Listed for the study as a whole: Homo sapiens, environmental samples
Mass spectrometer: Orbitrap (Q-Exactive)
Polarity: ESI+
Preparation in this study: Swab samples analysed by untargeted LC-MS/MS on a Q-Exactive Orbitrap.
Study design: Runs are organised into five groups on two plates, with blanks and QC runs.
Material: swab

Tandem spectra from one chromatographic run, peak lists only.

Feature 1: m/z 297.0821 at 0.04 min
strong (>30%): 266.9986 283.0298
medium (5-30%): 91.0580 225.0470 268.0019 281.0555 284.0359 285.0327
weak (<5%): 81.0708 282.0539

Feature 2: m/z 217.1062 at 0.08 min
strong (>30%): 111.0444 155.0702 173.0807 217.1055
medium (5-30%): 83.0503 87.0449 89.0242 89.0603 101.0609 129.0556 129.0714 130.0333 156.0754 199.0990 203.1445
weak (<5%): 119.0869 131.0362 154.9902 215.0551

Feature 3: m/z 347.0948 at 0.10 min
strong (>30%): 229.0016 271.0269 287.0580
medium (5-30%): 227.0254 230.0050 247.0160 272.0305 288.0642
weak (<5%): 76.9248 226.0438 258.0754 337.7664

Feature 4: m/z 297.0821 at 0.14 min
strong (>30%): 283.0298 284.0303
medium (5-30%): 91.0579 225.0464 266.9985 268.0032 281.0508 282.0569 285.0327

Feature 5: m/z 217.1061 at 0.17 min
strong (>30%): 111.0444 155.0700 173.0809 217.1053
medium (5-30%): 83.0504 87.0449 101.0606 119.0866 129.0555 129.0713 130.0332 156.0753 199.0976 202.0789 203.1458
weak (<5%): 89.0611 90.1007 127.0762

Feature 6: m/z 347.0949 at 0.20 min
strong (>30%): 229.0009 271.0264 287.0583 288.0599
medium (5-30%): 227.0251 230.0031 247.0153 289.0597
weak (<5%): 76.0466 79.9019 272.0308

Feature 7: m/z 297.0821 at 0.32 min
strong (>30%): 283.0298
medium (5-30%): 91.0579 225.0463 266.9986 268.0035 281.0559 283.0017 284.0305 285.0332
weak (<5%): 265.0228 282.0556

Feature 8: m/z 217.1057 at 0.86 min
strong (>30%): 194.9434 217.1050
medium (5-30%): 87.0452 111.0454 129.0552 155.0699 172.9543 173.0807 176.9347 193.9496 195.9460 212.9565
weak (<5%): 84.9607 89.0610 191.0604 199.0978

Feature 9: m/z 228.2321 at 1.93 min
strong (>30%): 228.2361
medium (5-30%): 200.9221
weak (<5%): 79.9041 84.9611 93.0716 99.9891 148.0879 163.9418 185.0934 200.8305 211.1301 218.9319

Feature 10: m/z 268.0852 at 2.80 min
strong (>30%): 227.0589 245.0694 263.0800
medium (5-30%): 105.0339 189.0455 209.0518 246.0770 264.0855
weak (<5%): 171.0342 245.0460

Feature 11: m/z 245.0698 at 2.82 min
strong (>30%): 124.0871 245.0736
medium (5-30%): 227.0591

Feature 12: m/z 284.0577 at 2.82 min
strong (>30%): 261.0419
medium (5-30%): 89.0611 133.0878 187.0069 239.1525 243.0352 245.0693 262.0457 263.0848
weak (<5%): 225.0235 227.0616
